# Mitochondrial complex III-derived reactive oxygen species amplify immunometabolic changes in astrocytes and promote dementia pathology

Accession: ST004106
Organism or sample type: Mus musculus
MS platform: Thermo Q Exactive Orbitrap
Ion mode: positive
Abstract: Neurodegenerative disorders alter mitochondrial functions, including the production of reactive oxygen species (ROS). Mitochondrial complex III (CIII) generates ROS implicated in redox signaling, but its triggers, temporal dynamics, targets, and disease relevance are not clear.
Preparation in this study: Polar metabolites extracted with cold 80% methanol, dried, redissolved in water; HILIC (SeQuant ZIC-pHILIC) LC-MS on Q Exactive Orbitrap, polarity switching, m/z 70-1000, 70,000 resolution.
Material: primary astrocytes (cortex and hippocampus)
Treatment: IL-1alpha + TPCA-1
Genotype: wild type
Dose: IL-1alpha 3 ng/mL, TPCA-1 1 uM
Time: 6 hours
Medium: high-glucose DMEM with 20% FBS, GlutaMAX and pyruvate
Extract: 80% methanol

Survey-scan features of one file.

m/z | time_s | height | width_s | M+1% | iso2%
168.052 | 575 | 6.0e4 | 17 | - | -
165.058 | 575 | 5.2e4 | 18 | - | -
390.036 | 575 | 5.1e4 | 11 | - | -
183.043 | 575 | 3.7e4 | 12 | - | -
427.054 | 575 | 3.4e4 | 12 | - | -
222.000 | 575 | 3.2e4 | 32 | - | -
285.043 | 576 | 4.2e5 | 13 | 16 | 13
148.097 | 576 | 4.0e5 | 35 | 7 | -
200.996 | 576 | 1.5e5 | 12 | - | -
233.063 | 576 | 1.0e5 | 21 | - | -
188.035 | 576 | 9.9e4 | 11 | - | -
116.107 | 576 | 6.9e4 | 23 | - | -
165.113 | 576 | 5.7e4 | 48 | - | -
322.998 | 576 | 4.7e4 | 10 | - | -
344.133 | 576 | 3.8e4 | 12 | - | -
174.087 | 576 | 3.7e4 | 15 | - | -
171.076 | 576 | 3.7e4 | 19 | - | -
190.107 | 577 | 1.3e5 | 33 | - | -
198.089 | 577 | 6.3e4 | 10 | - | -
209.052 | 577 | 5.3e4 | 22 | - | -
230.121 | 579 | 1.2e5 | 19 | - | -
388.057 | 579 | 7.8e4 | 11 | 38 | -
386.077 | 579 | 4.1e4 | 11 | - | -
405.072 | 579 | 3.2e4 | 9 | - | -
383.103 | 580 | 3.0e5 | 13 | 24 | -
203.040 | 580 | 2.7e5 | 15 | - | -
196.004 | 580 | 2.6e5 | 14 | - | -
301.016 | 580 | 1.8e5 | 12 | - | -
342.043 | 580 | 1.8e5 | 12 | 18 | -
244.066 | 580 | 1.8e5 | 15 | - | -
307.062 | 580 | 1.6e5 | 14 | - | -
481.079 | 580 | 1.5e5 | 12 | 25 | -
443.124 | 580 | 1.5e5 | 12 | 22 | -
250.050 | 580 | 1.4e5 | 11 | - | -
390.104 | 580 | 1.1e5 | 9 | - | -
197.001 | 580 | 1.1e5 | 12 | - | -
273.107 | 580 | 1.0e5 | 16 | - | -
280.043 | 580 | 8.7e4 | 12 | - | -
304.056 | 580 | 8.6e4 | 11 | - | -
342.059 | 580 | 7.6e4 | 9 | - | -
266.035 | 580 | 7.1e4 | 14 | - | -
326.056 | 580 | 6.6e4 | 11 | - | -
143.018 | 580 | 6.6e4 | 11 | - | -
407.075 | 580 | 5.8e4 | 7 | - | -
239.138 | 580 | 5.5e4 | 45 | - | -
216.066 | 580 | 5.4e4 | 14 | - | -
394.087 | 580 | 5.4e4 | 5 | - | -
353.044 | 580 | 4.6e4 | 7 | - | -
398.993 | 580 | 4.2e4 | 10 | - | -
467.072 | 580 | 4.2e4 | 9 | - | -
240.027 | 580 | 4.1e4 | 15 | - | -
193.064 | 580 | 3.7e4 | 6 | - | -
450.057 | 580 | 3.1e4 | 11 | - | -
391.101 | 581 | 4.1e5 | 9 | 17 | -
293.071 | 581 | 3.0e5 | 10 | 37 | -
323.082 | 581 | 1.9e5 | 14 | 18 | 18
154.044 | 581 | 1.5e5 | 40 | - | -
223.553 | 581 | 1.3e5 | 9 | 29 | -
307.025 | 581 | 1.1e5 | 10 | - | -
294.070 | 581 | 7.9e4 | 7 | - | -
230.140 | 581 | 3.8e4 | 46 | - | -
163.053 | 581 | 3.6e4 | 29 | - | -
150.055 | 581 | 3.4e4 | 28 | - | -
244.079 | 582 | 3.4e5 | 10 | 8 | -
175.119 | 582 | 2.2e5 | 16 | - | -
203.139 | 582 | 2.1e5 | 20 | 9 | -
262.072 | 582 | 2.0e5 | 8 | 31 | -
276.191 | 582 | 1.9e5 | 11 | - | -
282.086 | 582 | 1.7e5 | 12 | 36 | -
194.117 | 582 | 1.6e5 | 47 | - | -
212.568 | 582 | 1.5e5 | 10 | - | -
147.113 | 582 | 1.4e5 | 15 | - | -
233.082 | 582 | 1.2e5 | 7 | - | -
350.101 | 582 | 9.6e4 | 7 | - | -
147.022 | 582 | 7.6e4 | 12 | - | -
140.068 | 582 | 6.6e4 | 11 | - | -
383.115 | 582 | 6.2e4 | 10 | - | -
242.558 | 582 | 5.0e4 | 8 | - | -
782.566 | 582 | 4.9e4 | 7 | - | -
332.589 | 582 | 4.6e4 | 7 | - | -
84.057 | 582 | 4.5e4 | 28 | - | -
201.559 | 582 | 4.3e4 | 11 | - | -
231.124 | 582 | 4.2e4 | 15 | - | -
332.145 | 582 | 4.0e4 | 11 | - | -
392.192 | 582 | 3.9e4 | 10 | - | -
187.107 | 582 | 3.9e4 | 7 | - | -
369.224 | 582 | 3.6e4 | 7 | - | -
163.563 | 582 | 3.5e4 | 12 | - | -
342.575 | 582 | 3.5e4 | 6 | - | -
178.122 | 582 | 3.4e4 | 40 | - | -
468.140 | 583 | 2.0e5 | 7 | - | -
241.559 | 583 | 2.0e5 | 10 | 33 | -
281.079 | 583 | 1.3e5 | 17 | - | -
286.139 | 583 | 1.2e5 | 12 | - | -
219.133 | 583 | 1.1e5 | 12 | - | -
290.547 | 583 | 1.0e5 | 7 | 35 | -
222.565 | 583 | 9.4e4 | 16 | - | -
558.119 | 583 | 8.8e4 | 10 | - | -
231.582 | 583 | 8.2e4 | 9 | - | -
264.118 | 583 | 7.7e4 | 7 | - | -
